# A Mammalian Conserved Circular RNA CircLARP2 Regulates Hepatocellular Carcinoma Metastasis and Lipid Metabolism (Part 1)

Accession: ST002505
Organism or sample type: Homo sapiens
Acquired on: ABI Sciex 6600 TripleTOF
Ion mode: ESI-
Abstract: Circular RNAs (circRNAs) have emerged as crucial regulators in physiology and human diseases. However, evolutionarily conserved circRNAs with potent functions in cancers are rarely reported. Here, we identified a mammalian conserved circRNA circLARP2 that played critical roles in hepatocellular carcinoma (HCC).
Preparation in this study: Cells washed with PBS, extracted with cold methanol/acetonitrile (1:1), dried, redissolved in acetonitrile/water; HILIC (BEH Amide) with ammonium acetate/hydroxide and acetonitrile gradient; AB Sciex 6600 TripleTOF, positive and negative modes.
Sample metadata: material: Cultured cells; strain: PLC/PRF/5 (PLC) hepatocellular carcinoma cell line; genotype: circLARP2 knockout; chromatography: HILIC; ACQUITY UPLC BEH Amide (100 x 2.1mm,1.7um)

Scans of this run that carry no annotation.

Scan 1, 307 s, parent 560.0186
Product m/z & relative abundance \\
314.024 & 1000 \\
232.023 & 607 \\
210.033 & 341 \\
128.034 & 165 \\
396.033 & 76 \\

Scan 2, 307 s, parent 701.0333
Product m/z & relative abundance \\
314.019 & 1000 \\
396.025 & 684 \\
478.024 & 499 \\
210.035 & 495 \\
305.021 & 389 \\
223.016 & 231 \\
292.038 & 227 \\
374.038 & 208 \\
232.021 & 189 \\
387.025 & 179 \\
291.011 & 152 \\
141.018 & 133 \\
373.009 & 111 \\
209.008 & 101 \\
560.022 & 87 \\
360.065 & 77 \\
560.052 & 77 \\
196.059 & 61 \\

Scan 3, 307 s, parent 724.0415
Product m/z & relative abundance \\
314.019 & 1000 \\
396.025 & 897 \\
478.027 & 625 \\
560.019 & 168 \\
232.017 & 143 \\
141.019 & 49 \\
210.041 & 49 \\
291.006 & 49 \\
305.026 & 40 \\
374.036 & 40 \\
479.029 & 40 \\

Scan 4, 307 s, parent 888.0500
Product m/z & relative abundance \\
387.028 & 1000 \\
305.021 & 833 \\
560.029 & 469 \\
469.028 & 418 \\
478.024 & 299 \\
642.040 & 278 \\
141.018 & 226 \\
223.018 & 197 \\
551.027 & 134 \\
396.019 & 98 \\
724.043 & 96 \\
314.024 & 58 \\
633.036 & 39 \\

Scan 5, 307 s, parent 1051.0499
Product m/z & relative abundance \\
560.029 & 1000 \\
387.019 & 681 \\
642.037 & 665 \\
724.024 & 653 \\
888.037 & 606 \\
806.034 & 600 \\
478.024 & 585 \\
305.023 & 529 \\
469.010 & 478 \\
396.019 & 429 \\
551.024 & 420 \\
715.038 & 335 \\
797.052 & 246 \\
633.011 & 234 \\
797.008 & 234 \\
314.032 & 187 \\
633.025 & 187 \\
141.019 & 140 \\

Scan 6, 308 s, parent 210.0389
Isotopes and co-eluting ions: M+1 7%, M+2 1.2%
Product m/z & relative abundance \\
128.034 & 1000 \\

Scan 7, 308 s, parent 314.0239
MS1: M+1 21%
Product m/z & relative abundance \\
128.034 & 1000 \\
150.016 & 406 \\
232.021 & 49 \\

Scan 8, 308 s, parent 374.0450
Product m/z & relative abundance \\
128.036 & 1000 \\
210.037 & 60 \\

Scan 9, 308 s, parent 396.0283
Product m/z & relative abundance \\
128.036 & 1000 \\
232.019 & 591 \\
150.016 & 458 \\
210.043 & 146 \\

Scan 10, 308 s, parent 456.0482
Product m/z & relative abundance \\
210.039 & 1000 \\
128.036 & 917 \\
232.021 & 149 \\
141.018 & 39 \\

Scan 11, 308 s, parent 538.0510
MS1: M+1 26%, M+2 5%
Product m/z & relative abundance \\
210.039 & 1000 \\
128.034 & 374 \\
314.022 & 184 \\
232.021 & 116 \\
292.040 & 49 \\
141.016 & 43 \\

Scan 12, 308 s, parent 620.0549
Product m/z & relative abundance \\
210.039 & 1000 \\
314.022 & 456 \\
292.043 & 144 \\
396.027 & 129 \\
128.034 & 98 \\
232.019 & 91 \\
374.044 & 63 \\
141.016 & 37 \\

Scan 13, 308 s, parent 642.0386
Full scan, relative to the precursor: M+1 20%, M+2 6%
Product m/z & relative abundance \\
314.022 & 1000 \\
396.025 & 270 \\
232.021 & 204 \\
210.039 & 183 \\
478.024 & 54 \\
292.040 & 42 \\

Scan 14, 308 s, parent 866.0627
Product m/z & relative abundance \\
560.029 & 1000 \\
642.033 & 952 \\
478.024 & 863 \\
396.019 & 311 \\
314.022 & 223 \\
724.035 & 210 \\
456.040 & 188 \\
374.041 & 164 \\
538.050 & 140 \\
210.039 & 78 \\
305.021 & 56 \\
643.030 & 53 \\
387.030 & 51 \\
561.030 & 46 \\
620.047 & 45 \\

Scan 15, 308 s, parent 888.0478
Product m/z & relative abundance \\
560.035 & 1000 \\
642.033 & 708 \\
478.036 & 661 \\
396.022 & 277 \\
724.032 & 219 \\
314.022 & 136 \\
561.034 & 46 \\
806.034 & 36 \\
643.034 & 34 \\
479.026 & 30 \\

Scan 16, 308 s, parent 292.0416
Product m/z & relative abundance \\
128.036 & 1000 \\

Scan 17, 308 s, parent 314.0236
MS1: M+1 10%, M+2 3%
Product m/z & relative abundance \\
128.034 & 1000 \\
150.017 & 487 \\

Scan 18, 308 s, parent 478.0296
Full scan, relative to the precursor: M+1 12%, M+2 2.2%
Product m/z & relative abundance \\
232.019 & 1000 \\
150.016 & 203 \\
314.022 & 197 \\

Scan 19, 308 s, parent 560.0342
Product m/z & relative abundance \\
314.022 & 1000 \\
232.019 & 896 \\
396.022 & 70 \\
150.019 & 64 \\

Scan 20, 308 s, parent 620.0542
Product m/z & relative abundance \\
210.037 & 1000 \\
314.022 & 565 \\
292.041 & 178 \\
396.028 & 163 \\
374.047 & 97 \\
128.034 & 88 \\
232.019 & 86 \\
141.018 & 36 \\

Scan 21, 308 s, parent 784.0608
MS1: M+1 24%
Product m/z & relative abundance \\
478.030 & 1000 \\
396.025 & 677 \\
560.036 & 675 \\
314.024 & 312 \\
374.039 & 273 \\
456.047 & 239 \\
292.041 & 237 \\
210.037 & 226 \\
642.041 & 120 \\
538.053 & 57 \\
479.032 & 51 \\
387.025 & 48 \\
305.024 & 38 \\
128.033 & 32 \\
232.017 & 31 \\

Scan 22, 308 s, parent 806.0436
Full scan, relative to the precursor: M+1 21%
Product m/z & relative abundance \\
478.030 & 1000 \\
560.036 & 762 \\
396.025 & 536 \\
314.022 & 340 \\
642.030 & 163 \\
456.047 & 124 \\
210.037 & 80 \\
374.049 & 77 \\
561.044 & 72 \\
292.038 & 51 \\
232.021 & 40 \\
479.032 & 31 \\

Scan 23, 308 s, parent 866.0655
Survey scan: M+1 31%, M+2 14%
Product m/z & relative abundance \\
560.036 & 1000 \\
478.027 & 778 \\
642.041 & 739 \\
724.040 & 194 \\
396.028 & 186 \\
538.053 & 125 \\
456.041 & 125 \\
374.047 & 117 \\
314.022 & 102 \\
210.041 & 76 \\
806.027 & 54 \\
561.031 & 32 \\

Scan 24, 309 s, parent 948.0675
Product m/z & relative abundance \\
724.040 & 1000 \\
560.033 & 845 \\
642.033 & 660 \\
478.033 & 254 \\
806.043 & 226 \\
396.028 & 109 \\
456.047 & 97 \\
888.054 & 71 \\
620.051 & 65 \\
314.022 & 63 \\
374.039 & 57 \\
538.050 & 52 \\
725.038 & 47 \\
387.022 & 43 \\
551.021 & 40 \\
561.021 & 39 \\
210.039 & 39 \\
643.038 & 36 \\

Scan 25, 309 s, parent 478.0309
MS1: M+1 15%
Product m/z & relative abundance \\
232.023 & 1000 \\
314.022 & 156 \\
150.017 & 111 \\
128.037 & 79 \\

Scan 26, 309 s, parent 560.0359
Product m/z & relative abundance \\
314.022 & 1000 \\
232.021 & 826 \\
396.022 & 72 \\
150.019 & 56 \\

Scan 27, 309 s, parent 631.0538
Product m/z & relative abundance \\
314.019 & 1000 \\
232.019 & 463 \\
396.022 & 60 \\
150.021 & 48 \\

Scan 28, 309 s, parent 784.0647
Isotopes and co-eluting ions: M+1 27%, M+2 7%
Product m/z & relative abundance \\
478.027 & 1000 \\
560.036 & 757 \\
396.028 & 719 \\
374.041 & 339 \\
314.022 & 326 \\
456.044 & 284 \\
210.039 & 263 \\
292.038 & 211 \\
642.033 & 144 \\
387.022 & 49 \\
538.043 & 49 \\
305.029 & 45 \\
232.019 & 38 \\
128.034 & 31 \\

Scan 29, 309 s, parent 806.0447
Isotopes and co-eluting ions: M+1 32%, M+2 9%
Product m/z & relative abundance \\
478.030 & 1000 \\
560.033 & 792 \\
396.025 & 579 \\
314.024 & 391 \\
642.037 & 219 \\
210.039 & 47 \\
479.036 & 47 \\
232.021 & 44 \\
456.056 & 35 \\
561.034 & 34 \\
374.047 & 32 \\

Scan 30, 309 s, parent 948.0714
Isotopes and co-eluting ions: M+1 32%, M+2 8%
Product m/z & relative abundance \\
724.036 & 1000 \\
560.033 & 919 \\
642.030 & 619 \\
478.037 & 234 \\
806.039 & 183 \\
396.030 & 151 \\
456.050 & 82 \\
620.051 & 69 \\
314.027 & 62 \\
538.056 & 60 \\
374.039 & 58 \\
888.058 & 57 \\
725.042 & 42 \\
643.049 & 34 \\
561.044 & 32 \\

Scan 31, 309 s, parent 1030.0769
Product m/z & relative abundance \\
806.039 & 1000 \\
642.041 & 525 \\
724.043 & 510 \\
888.042 & 190 \\
560.029 & 181 \\
970.039 & 120 \\
478.027 & 99 \\
807.036 & 47 \\
538.053 & 34 \\
702.060 & 31 \\

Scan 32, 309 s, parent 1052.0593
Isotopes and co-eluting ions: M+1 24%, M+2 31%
Product m/z & relative abundance \\
724.040 & 1000 \\
806.039 & 789 \\
888.050 & 529 \\
642.033 & 510 \\
560.039 & 305 \\
478.024 & 124 \\
970.039 & 89 \\
643.045 & 58 \\
725.042 & 58 \\
807.048 & 36 \\

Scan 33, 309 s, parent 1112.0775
Product m/z & relative abundance \\
888.042 & 1000 \\
724.043 & 461 \\
806.047 & 347 \\
970.043 & 251 \\
1052.052 & 188 \\
642.033 & 109 \\
560.036 & 94 \\
889.051 & 66 \\
784.070 & 30 \\

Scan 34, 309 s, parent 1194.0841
Product m/z & relative abundance \\
970.043 & 1000 \\
806.047 & 322 \\
1134.060 & 313 \\
888.046 & 303 \\
1052.066 & 246 \\
724.043 & 109 \\
642.044 & 75 \\
560.029 & 67 \\
971.028 & 59 \\

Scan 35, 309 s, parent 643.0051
Product m/z & relative abundance \\
314.019 & 1000 \\
315.021 & 630 \\
397.029 & 230 \\
396.990 & 199 \\
232.017 & 196 \\
396.025 & 148 \\
233.026 & 146 \\
314.981 & 115 \\
479.041 & 61 \\
479.011 & 55 \\
316.027 & 44 \\
478.021 & 44 \\
314.996 & 42 \\
150.016 & 33 \\
478.042 & 33 \\

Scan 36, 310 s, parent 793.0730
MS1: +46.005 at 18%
Product m/z & relative abundance \\
651.040 & 1000 \\
569.023 & 991 \\
487.027 & 573 \\
405.032 & 316 \\
547.047 & 316 \\
651.004 & 314 \\
315.026 & 237 \\
651.058 & 235 \\
223.014 & 158 \\
305.014 & 158 \\
383.049 & 158 \\
488.039 & 158 \\
546.991 & 158 \\
570.032 & 158 \\
724.043 & 158 \\
733.047 & 158 \\
141.014 & 79 \\
314.981 & 79 \\

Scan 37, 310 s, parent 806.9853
Product m/z & relative abundance \\
561.040 & 1000 \\
479.038 & 876 \\
478.030 & 772 \\
314.024 & 475 \\
397.026 & 439 \\
315.028 & 377 \\
560.029 & 297 \\
396.033 & 272 \\
643.037 & 228 \\
480.035 & 183 \\
396.973 & 182 \\
396.993 & 182 \\
642.991 & 138 \\
478.974 & 135 \\
314.044 & 92 \\
487.015 & 92 \\
569.016 & 92 \\
642.005 & 92 \\

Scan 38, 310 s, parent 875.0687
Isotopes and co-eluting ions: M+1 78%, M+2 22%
Product m/z & relative abundance \\
651.047 & 1000 \\
569.036 & 497 \\
733.035 & 288 \\
479.029 & 141 \\
305.019 & 106 \\
397.026 & 106 \\
487.030 & 106 \\
560.022 & 106 \\
561.033 & 106 \\
815.067 & 106 \\
141.009 & 71 \\
141.019 & 71 \\
314.034 & 71 \\
387.019 & 71 \\
396.027 & 71 \\
396.044 & 71 \\
478.009 & 71 \\
547.001 & 71 \\

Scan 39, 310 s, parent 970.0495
Product m/z & relative abundance \\
642.033 & 1000 \\
724.043 & 562 \\
560.032 & 529 \\
478.024 & 287 \\
806.030 & 282 \\
888.029 & 84 \\
314.022 & 77 \\
396.016 & 51 \\
643.037 & 45 \\
725.049 & 32 \\
479.026 & 30 \\

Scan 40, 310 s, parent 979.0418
Product m/z & relative abundance \\
642.037 & 1000 \\
733.035 & 794 \\
478.027 & 747 \\
560.039 & 741 \\
651.040 & 739 \\
815.043 & 723 \\
724.031 & 516 \\
387.028 & 308 \\
396.030 & 308 \\
551.024 & 308 \\
569.023 & 308 \\
633.025 & 308 \\
806.034 & 308 \\
897.020 & 308 \\
314.024 & 231 \\
469.041 & 231 \\
471.033 & 231 \\
478.055 & 231 \\

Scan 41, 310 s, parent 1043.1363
Product m/z & relative abundance \\
715.035 & 1000 \\
551.031 & 727 \\
633.036 & 631 \\
797.040 & 287 \\
469.031 & 240 \\
387.022 & 207 \\
879.040 & 135 \\
305.023 & 64 \\
716.042 & 50 \\
961.039 & 36 \\
634.037 & 32 \\

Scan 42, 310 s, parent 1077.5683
Product m/z & relative abundance \\
551.027 & 1000 \\
715.038 & 998 \\
633.036 & 802 \\
469.028 & 542 \\
387.025 & 484 \\
797.044 & 384 \\
305.023 & 218 \\
879.032 & 151 \\
716.038 & 95 \\
970.055 & 92 \\
1052.024 & 86 \\
552.037 & 76 \\
223.020 & 73 \\
888.033 & 68 \\
634.029 & 58 \\
1052.065 & 55 \\
806.026 & 54 \\
961.052 & 52 \\

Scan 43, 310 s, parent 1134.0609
Product m/z & relative abundance \\
806.042 & 1000 \\
888.045 & 678 \\
970.038 & 534 \\
642.033 & 347 \\
724.043 & 300 \\
715.035 & 144 \\
1052.052 & 119 \\
807.044 & 105 \\
551.031 & 99 \\
633.025 & 73 \\
797.036 & 57 \\
1134.064 & 50 \\
387.016 & 46 \\
478.024 & 46 \\
889.042 & 46 \\
560.029 & 46 \\
305.021 & 37 \\
469.016 & 37 \\

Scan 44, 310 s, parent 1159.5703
Product m/z & relative abundance \\
551.040 & 1000 \\
715.035 & 900 \\
879.040 & 856 \\
1052.061 & 844 \\
961.052 & 627 \\
970.060 & 605 \\
387.028 & 602 \\
806.054 & 599 \\
715.072 & 490 \\
888.058 & 490 \\
970.025 & 481 \\
305.023 & 446 \\
633.021 & 443 \\
797.032 & 417 \\
469.034 & 331 \\
1043.056 & 312 \\
642.037 & 250 \\
724.035 & 250 \\

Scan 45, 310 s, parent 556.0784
Product m/z & relative abundance \\
228.049 & 1000 \\
146.046 & 979 \\
141.016 & 199 \\
332.034 & 132 \\
310.048 & 118 \\
250.030 & 42 \\
116.034 & 40 \\

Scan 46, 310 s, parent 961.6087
Product m/z & relative abundance \\
469.025 & 1000 \\
387.025 & 676 \\
551.027 & 618 \\
633.036 & 610 \\
634.037 & 522 \\
305.023 & 476 \\
470.030 & 433 \\
552.034 & 385 \\
716.038 & 253 \\
715.035 & 205 \\
388.029 & 175 \\
141.018 & 146 \\
223.018 & 96 \\
798.044 & 95 \\
306.026 & 84 \\
797.044 & 64 \\

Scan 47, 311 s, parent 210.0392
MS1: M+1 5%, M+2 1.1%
Product m/z & relative abundance \\
128.039 & 1000 \\

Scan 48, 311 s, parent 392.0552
Product m/z & relative abundance \\
146.048 & 1000 \\
116.037 & 244 \\
74.028 & 57 \\
72.044 & 37 \\

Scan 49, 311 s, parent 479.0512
Product m/z & relative abundance \\
146.046 & 1000 \\
233.022 & 269 \\
116.034 & 161 \\
232.019 & 161 \\
74.023 & 108 \\
104.039 & 108 \\
150.016 & 108 \\
232.974 & 108 \\
314.017 & 108 \\
314.989 & 108 \\
315.016 & 108 \\
150.026 & 54 \\
151.012 & 54 \\
151.022 & 54 \\

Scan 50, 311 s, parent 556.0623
Product m/z & relative abundance \\
228.046 & 1000 \\
146.048 & 813 \\
141.016 & 148 \\
332.026 & 86 \\
310.053 & 52 \\
116.034 & 39 \\

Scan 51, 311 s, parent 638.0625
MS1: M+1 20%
Product m/z & relative abundance \\
228.046 & 1000 \\
146.046 & 333 \\
332.029 & 226 \\
141.016 & 194 \\
310.045 & 160 \\
414.034 & 139 \\
223.014 & 62 \\
392.061 & 62 \\
250.032 & 47 \\
305.023 & 47 \\
116.034 & 31 \\
229.049 & 31 \\
302.027 & 31 \\
311.053 & 31 \\

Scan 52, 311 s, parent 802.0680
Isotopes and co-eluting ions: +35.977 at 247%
Product m/z & relative abundance \\
392.056 & 1000 \\
414.037 & 898 \\
496.040 & 848 \\
578.038 & 814 \\
228.051 & 801 \\
310.053 & 676 \\
474.066 & 601 \\
305.031 & 499 \\
387.028 & 318 \\
141.014 & 270 \\
332.029 & 222 \\
556.059 & 222 \\
146.048 & 178 \\
223.016 & 133 \\
332.047 & 133 \\
389.032 & 133 \\
660.031 & 133 \\
306.021 & 89 \\

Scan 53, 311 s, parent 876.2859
Product m/z & relative abundance \\
228.046 & 1000 \\
305.021 & 1000 \\
310.040 & 1000 \\
392.067 & 1000 \\
414.031 & 1000 \\
630.959 & 1000 \\
141.014 & 667 \\
223.016 & 667 \\
384.023 & 667 \\
387.022 & 667 \\
414.040 & 667 \\
474.057 & 667 \\
556.059 & 667 \\
578.038 & 667 \\
630.038 & 667 \\
141.025 & 333 \\
332.024 & 333 \\
396.025 & 333 \\

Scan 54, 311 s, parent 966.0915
Product m/z & relative abundance \\
578.041 & 1000 \\
638.066 & 922 \\
742.049 & 810 \\
474.057 & 734 \\
660.045 & 498 \\
556.056 & 468 \\
387.028 & 395 \\
551.021 & 353 \\
305.016 & 327 \\
469.016 & 278 \\
824.058 & 208 \\
720.063 & 198 \\
414.034 & 178 \\
496.037 & 178 \\
633.025 & 178 \\
392.053 & 142 \\
469.047 & 142 \\
743.060 & 142 \\

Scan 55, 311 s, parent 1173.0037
Product m/z & relative abundance \\
1090.944 & 1000 \\
1008.968 & 700 \\
926.948 & 635 \\
1172.991 & 451 \\
469.019 & 361 \\
469.038 & 271 \\
551.008 & 271 \\
578.035 & 271 \\
715.031 & 271 \\
879.020 & 271 \\
961.013 & 271 \\
1091.965 & 271 \\
141.014 & 180 \\
223.018 & 180 \\
387.022 & 180 \\
414.026 & 180 \\
633.015 & 180 \\
633.046 & 180 \\

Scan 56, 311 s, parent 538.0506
Product m/z & relative abundance \\
210.041 & 1000 \\
128.034 & 396 \\
314.027 & 178 \\
232.021 & 163 \\
127.998 & 131 \\
141.018 & 83 \\
292.040 & 45 \\

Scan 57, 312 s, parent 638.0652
Product m/z & relative abundance \\
228.049 & 1000 \\
210.041 & 424 \\
146.043 & 313 \\
310.048 & 303 \\
141.016 & 246 \\
128.034 & 137 \\
223.020 & 110 \\
392.047 & 106 \\
314.034 & 85 \\
414.029 & 85 \\
332.026 & 84 \\
305.031 & 68 \\
305.016 & 51 \\
415.047 & 51 \\
127.991 & 34 \\
229.049 & 34 \\
232.010 & 34 \\
302.030 & 34 \\

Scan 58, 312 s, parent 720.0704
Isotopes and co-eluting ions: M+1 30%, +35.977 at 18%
Product m/z & relative abundance \\
228.044 & 1000 \\
310.048 & 472 \\
414.031 & 447 \\
146.048 & 430 \\
141.020 & 327 \\
392.056 & 286 \\
496.034 & 259 \\
332.031 & 190 \\
305.019 & 171 \\
223.018 & 133 \\
496.056 & 132 \\
332.047 & 106 \\
474.045 & 106 \\
474.069 & 106 \\
387.033 & 80 \\
578.031 & 80 \\
59.015 & 53 \\
142.022 & 53 \\

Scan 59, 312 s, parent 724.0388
Product m/z & relative abundance \\
314.022 & 1000 \\
396.033 & 665 \\
478.033 & 609 \\
228.044 & 368 \\
560.022 & 163 \\
477.999 & 161 \\
310.045 & 122 \\
387.022 & 122 \\
392.056 & 122 \\
146.049 & 81 \\
232.019 & 81 \\
414.034 & 81 \\
474.054 & 81 \\
141.016 & 41 \\
305.011 & 41 \\
315.026 & 41 \\
332.029 & 41 \\
397.015 & 41 \\

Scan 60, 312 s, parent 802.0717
Product m/z & relative abundance \\
474.048 & 1000 \\
414.026 & 881 \\
392.047 & 717 \\
387.030 & 667 \\
228.046 & 552 \\
310.055 & 511 \\
305.019 & 499 \\
496.037 & 478 \\
578.035 & 455 \\
556.066 & 376 \\
141.014 & 197 \\
141.025 & 197 \\
223.018 & 197 \\
314.029 & 197 \\
332.034 & 197 \\
396.036 & 197 \\
478.024 & 197 \\
660.034 & 197 \\

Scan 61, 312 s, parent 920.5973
Product m/z & relative abundance \\
387.028 & 1000 \\
551.028 & 815 \\
305.021 & 755 \\
469.023 & 660 \\
633.036 & 560 \\
715.036 & 412 \\
141.016 & 347 \\
470.031 & 310 \\
634.034 & 293 \\
552.031 & 288 \\
388.029 & 271 \\
797.045 & 240 \\
223.016 & 235 \\
716.039 & 234 \\
306.023 & 165 \\
798.033 & 140 \\
410.984 & 138 \\
879.042 & 121 \\

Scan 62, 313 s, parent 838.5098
Product m/z & relative abundance \\
387.020 & 1000 \\
305.024 & 845 \\
551.031 & 569 \\
469.023 & 563 \\
141.016 & 466 \\
633.033 & 399 \\
410.981 & 340 \\
223.018 & 310 \\
388.027 & 283 \\
552.034 & 250 \\
715.032 & 223 \\
470.025 & 221 \\
328.976 & 187 \\
306.028 & 167 \\
634.041 & 130 \\
716.047 & 130 \\
574.992 & 98 \\
492.981 & 91 \\

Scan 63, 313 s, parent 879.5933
Product m/z & relative abundance \\
387.022 & 1000 \\
305.019 & 549 \\
469.026 & 532 \\
388.027 & 420 \\
551.025 & 342 \\
470.028 & 299 \\
552.031 & 270 \\
141.018 & 188 \\
223.018 & 156 \\
306.031 & 116 \\
634.041 & 109 \\
633.026 & 105 \\
716.032 & 56 \\
715.032 & 46 \\
224.022 & 36 \\

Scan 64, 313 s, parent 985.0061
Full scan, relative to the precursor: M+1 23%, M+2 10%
Product m/z & relative abundance \\
738.998 & 1000 \\
656.992 & 518 \\
820.996 & 513 \\
574.989 & 207 \\
903.003 & 109 \\
492.988 & 77 \\
410.987 & 66 \\
740.007 & 38 \\

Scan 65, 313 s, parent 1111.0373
Product m/z & relative abundance \\
738.991 & 1000 \\
821.000 & 720 \\
656.988 & 691 \\
574.989 & 388 \\
492.984 & 242 \\
410.984 & 209 \\
619.019 & 187 \\
947.057 & 153 \\
903.033 & 148 \\
783.028 & 143 \\
701.015 & 135 \\
947.005 & 135 \\
865.021 & 116 \\
387.039 & 93 \\
633.033 & 93 \\
715.036 & 93 \\
740.003 & 93 \\
305.024 & 69 \\

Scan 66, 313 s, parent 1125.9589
Product m/z & relative abundance \\
798.045 & 1000 \\
716.047 & 506 \\
633.029 & 456 \\
634.037 & 454 \\
880.050 & 371 \\
797.049 & 353 \\
715.036 & 337 \\
962.047 & 284 \\
551.028 & 215 \\
469.026 & 197 \\
552.031 & 147 \\
387.025 & 133 \\
879.046 & 129 \\
305.021 & 90 \\
470.034 & 89 \\
961.045 & 78 \\
1044.051 & 51 \\
388.029 & 51 \\

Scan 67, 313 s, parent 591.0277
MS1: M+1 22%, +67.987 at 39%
Product m/z & relative abundance \\
141.021 & 1000 \\
305.027 & 466 \\
223.018 & 364 \\
387.020 & 164 \\
263.013 & 112 \\
59.014 & 102 \\
345.018 & 58 \\
345.033 & 32 \\

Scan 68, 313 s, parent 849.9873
Product m/z & relative abundance \\
141.015 & 1000 \\
305.022 & 939 \\
387.026 & 666 \\
739.003 & 560 \\
821.005 & 506 \\
223.018 & 447 \\
469.030 & 327 \\
657.003 & 288 \\
574.989 & 271 \\
551.022 & 179 \\
410.993 & 108 \\
492.982 & 93 \\
822.016 & 66 \\
740.012 & 60 \\
306.024 & 58 \\
59.016 & 53 \\
142.023 & 33 \\
224.027 & 33 \\

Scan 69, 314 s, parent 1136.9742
Product m/z & relative abundance \\
469.027 & 1000 \\
387.017 & 931 \\
305.019 & 843 \\
633.030 & 792 \\
715.040 & 742 \\
1067.006 & 721 \\
551.035 & 709 \\
984.990 & 608 \\
797.042 & 414 \\
985.030 & 387 \\
141.016 & 320 \\
903.030 & 301 \\
223.027 & 256 \\
1066.946 & 175 \\
879.047 & 170 \\
821.001 & 163 \\
961.029 & 132 \\
1068.002 & 132 \\

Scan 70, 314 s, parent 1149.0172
Product m/z & relative abundance \\
985.012 & 1000 \\
903.004 & 912 \\
821.005 & 734 \\
1067.006 & 216 \\
739.003 & 176 \\
656.996 & 65 \\
986.005 & 64 \\
904.001 & 48 \\
1149.017 & 41 \\
822.000 & 33 \\
574.983 & 32 \\

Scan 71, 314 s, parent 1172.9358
Product m/z & relative abundance \\
1008.966 & 1000 \\
1090.965 & 735 \\
903.017 & 629 \\
926.959 & 607 \\
985.004 & 517 \\
844.956 & 253 \\
821.001 & 244 \\
739.007 & 126 \\
469.024 & 118 \\
141.016 & 94 \\
633.041 & 94 \\
1066.988 & 94 \\
305.012 & 71 \\
551.035 & 71 \\
574.976 & 71 \\
574.996 & 71 \\
656.978 & 71 \\
657.018 & 71 \\

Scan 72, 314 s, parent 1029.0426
Product m/z & relative abundance \\
656.989 & 1000 \\
574.993 & 875 \\
492.985 & 832 \\
410.987 & 669 \\
701.012 & 388 \\
739.011 & 343 \\
783.017 & 198 \\
328.987 & 195 \\
619.020 & 195 \\
537.012 & 175 \\
865.014 & 140 \\
537.028 & 116 \\
141.016 & 93 \\
387.020 & 93 \\
551.029 & 93 \\
619.045 & 93 \\
633.037 & 93 \\
820.981 & 93 \\

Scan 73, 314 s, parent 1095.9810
Product m/z & relative abundance \\
469.033 & 1000 \\
551.032 & 908 \\
387.026 & 776 \\
633.030 & 658 \\
305.029 & 607 \\
1067.010 & 567 \\
715.033 & 453 \\
903.013 & 304 \\
985.012 & 269 \\
141.016 & 256 \\
797.038 & 234 \\
223.025 & 164 \\
388.033 & 140 \\
821.005 & 137 \\
738.995 & 90 \\
821.025 & 90 \\
879.034 & 90 \\
1068.021 & 90 \\

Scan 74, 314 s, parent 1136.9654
Product m/z & relative abundance \\
469.033 & 1000 \\
387.029 & 991 \\
551.022 & 837 \\
633.048 & 729 \\
715.036 & 671 \\
1067.006 & 619 \\
305.027 & 615 \\
985.012 & 357 \\
141.016 & 305 \\
797.034 & 242 \\
879.043 & 189 \\
223.023 & 173 \\
903.017 & 173 \\
820.993 & 132 \\
388.030 & 106 \\
634.038 & 106 \\
738.992 & 106 \\
961.064 & 106 \\
